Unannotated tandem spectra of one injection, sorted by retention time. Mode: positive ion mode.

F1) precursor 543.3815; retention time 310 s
81.0258:40 117.0883:35 157.1021:60 175.1306:52 186.1221:100 215.1420:22 244.1649:40 331.2139:22 389.2512:38 447.2960:61 505.3276:32 541.3645:38 541.4048:23 543.3829:26

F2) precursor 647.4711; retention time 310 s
171.1284:1 175.1371:1 195.0972:1 263.2325:1 275.1954:1 281.2515:1 319.2274:1 337.1051:16 338.1090:2 439.3688:1 457.3931:1 644.4462:2 645.4193:5 647.4702:100

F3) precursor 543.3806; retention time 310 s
81.0250:15 117.0870:51 157.1008:35 175.1313:38 186.1214:100 215.1425:33 233.1724:19 244.1663:17 331.2112:16 389.2494:37 447.2928:36 505.3346:31 541.3744:26 543.3734:16

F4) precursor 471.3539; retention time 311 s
144.0755:9 189.1162:14 281.2486:8 373.2275:8 383.3360:15 425.3364:25 433.3615:13 451.3090:11 453.3383:100 454.3380:27 455.3340:9 468.3086:13 469.2581:9 469.3367:39

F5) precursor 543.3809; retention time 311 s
81.0244:30 99.0747:22 117.0874:57 157.1019:69 175.1317:24 186.1224:100 215.1457:36 233.1750:26 244.1629:19 273.1847:20 389.2541:47 447.2969:47 505.3389:33 541.3736:52

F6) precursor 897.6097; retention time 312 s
415.3482:1 421.1874:1 453.3246:1 455.3350:1 464.3479:1 465.3405:2 485.3334:1 893.5764:1 893.6499:1 894.5508:1 894.6008:1 894.6532:1 895.5833:1 897.6124:100

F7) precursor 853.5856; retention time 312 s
133.0822:1 383.3212:1 526.2622:1 597.4135:1 849.5446:1 849.6505:1 850.5358:1 850.6055:1 850.6472:1 851.4645:1 851.5399:1 853.5854:100

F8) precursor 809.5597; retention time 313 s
337.1054:1 369.3001:1 449.3079:2 450.3312:1 451.3058:1 495.2583:1 805.5143:1 805.5747:1 805.6317:1 805.9791:1 806.5585:1 807.4601:1 807.5471:1 809.5604:100

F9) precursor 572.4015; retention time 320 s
81.0253:16 157.0979:9 175.1313:7 186.1226:32 215.1428:17 233.1719:8 244.1636:12 389.2525:12 447.2967:10 505.3413:10 563.3733:8 569.3393:8 569.4013:100 570.4052:52

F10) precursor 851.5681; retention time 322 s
171.1416:2 203.1095:3 365.1307:2 369.2970:3 537.3595:4 612.3401:3 668.6008:2 847.5765:7 848.5479:8 849.4619:3 849.5540:9 849.5956:12 850.0206:9 851.5687:100

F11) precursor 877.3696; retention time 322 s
133.0849:5 221.0703:4 283.2637:9 337.1089:5 357.0684:4 434.3119:4 559.3008:5 873.5622:17 874.5532:10 874.6205:9 874.9949:4 875.5412:10 875.5961:20 877.3669:100

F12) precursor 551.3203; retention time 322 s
148.1119:1 161.0822:1 177.1236:1 177.1694:1 252.2069:1 450.2521:1 477.2423:4 492.3261:1 495.2733:1 496.2603:1 548.3892:2 549.3086:6 549.3748:10 551.3185:100

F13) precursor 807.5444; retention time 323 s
133.0831:5 255.1043:3 337.1037:3 355.0748:4 365.1393:3 803.5209:5 803.5632:5 804.5026:8 804.5573:6 804.6641:3 805.0189:8 805.5140:8 805.5546:7 807.5448:100

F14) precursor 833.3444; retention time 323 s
412.3256:5 413.3804:4 489.3114:4 653.4925:4 765.6066:4 829.5580:15 830.4245:5 830.4969:5 830.5715:15 830.9769:5 831.4747:9 831.5304:16 831.5941:4 833.3460:100

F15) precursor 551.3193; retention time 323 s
133.0854:1 168.1040:1 299.3549:1 449.2511:1 450.2586:1 451.2682:1 477.2495:2 478.2484:1 495.2544:1 548.3922:1 549.3041:9 549.3695:2 551.3196:100

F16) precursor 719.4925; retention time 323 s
87.0353:2 223.1195:1 284.2648:1 355.0643:1 365.1409:3 409.3164:2 714.6974:1 715.5032:3 716.4600:8 716.9471:2 716.9759:3 717.4694:10 717.9760:1 719.4908:100

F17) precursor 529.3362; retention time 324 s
177.0520:29 223.0547:36 241.0728:18 249.1107:17 251.0543:100 252.0630:16 269.0660:23 279.1213:16 325.1291:71 381.1910:68 508.4009:31 526.4055:16 527.3333:18 527.3799:40

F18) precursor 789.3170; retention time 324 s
337.1070:10 365.1332:5 477.3240:5 481.3307:4 551.3129:16 552.3204:7 785.4390:6 785.5110:11 785.5935:9 786.5005:11 786.5604:12 787.4481:9 787.5209:18 789.3166:100

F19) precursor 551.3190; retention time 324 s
177.1101:1 189.1304:1 293.1233:1 449.2444:1 450.2508:1 451.2747:1 479.2557:1 493.2470:1 495.2460:1 548.3541:1 548.3996:2 549.3086:13 549.3729:4 551.3195:100

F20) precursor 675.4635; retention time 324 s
165.0522:1 195.0983:2 205.1068:1 313.1470:1 337.1044:9 365.1385:16 366.1384:4 441.2674:1 671.5103:1 672.4739:4 672.9434:1 673.3211:2 673.4781:12 675.4663:100

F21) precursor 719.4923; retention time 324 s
99.0760:3 337.1033:3 355.0692:7 365.1401:3 611.9216:2 715.4384:2 715.4863:3 716.4588:29 716.9606:30 717.0380:3 717.2348:3 717.4625:34 717.9561:3 719.4922:100

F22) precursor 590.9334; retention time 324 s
108.0824:100 117.0884:59 137.1043:75 157.1190:24 166.1255:60 175.1306:68 195.1472:27 204.1544:45 233.1729:38 291.2214:22 367.2643:30 429.3729:27 587.4005:26 589.4280:31

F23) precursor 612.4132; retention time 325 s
81.0252:2 186.1223:2 215.1471:2 283.2653:5 317.1768:3 389.2463:2 429.3749:2 437.3469:2 609.3686:4 609.4100:4 609.4673:4 609.9194:2 610.4253:2 612.4120:100

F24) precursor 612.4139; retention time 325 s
81.0267:2 133.0798:1 147.1190:1 215.1433:1 283.2632:10 284.2670:4 389.2527:2 609.3199:1 609.4148:2 609.4613:2 609.9201:2 610.4051:3 610.4404:3 612.4123:100

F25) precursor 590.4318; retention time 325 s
99.0761:17 108.0820:60 115.0701:14 117.0868:39 137.1035:82 166.1253:35 175.1316:70 195.1475:16 204.1534:33 233.1750:34 262.1982:17 367.2709:12 587.4126:100 588.4152:30

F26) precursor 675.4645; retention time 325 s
227.1323:3 281.2452:4 337.1056:27 338.1033:6 355.0666:3 365.1371:34 637.4393:3 658.4658:3 671.4466:3 672.4382:40 672.9313:32 673.4364:15 673.4766:20 675.4651:100

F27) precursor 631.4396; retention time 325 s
81.0259:1 99.0641:1 155.0977:1 166.1251:2 186.1247:2 195.1478:2 195.8049:1 215.1487:3 505.3353:2 563.3704:1 628.4077:1 628.4500:3 629.4503:10 631.4397:100

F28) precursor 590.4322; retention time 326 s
99.0751:6 108.0816:24 115.0709:8 117.0872:20 137.1042:29 157.1207:8 166.1266:13 175.1312:23 204.1528:14 233.1755:17 291.2166:7 367.2694:7 587.4147:100 588.4164:31

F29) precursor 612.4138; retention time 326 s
124.0745:2 186.1211:2 201.1227:2 217.1541:2 283.2635:14 284.2666:2 349.1863:2 355.0722:3 427.3533:2 438.1222:2 572.2849:2 609.3945:6 610.3925:4 612.4133:100

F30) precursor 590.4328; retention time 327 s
99.0776:19 108.0820:47 115.0716:16 117.0862:35 137.1043:56 166.1257:46 175.1308:69 195.1460:23 204.1534:24 233.1736:28 291.2156:21 367.2642:16 587.4153:100 588.4158:33

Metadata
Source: Homo sapiens
Acquired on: maXis
Run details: clinical group: healthy; material: skin
Dataset: DrugMetabolism
Keywords: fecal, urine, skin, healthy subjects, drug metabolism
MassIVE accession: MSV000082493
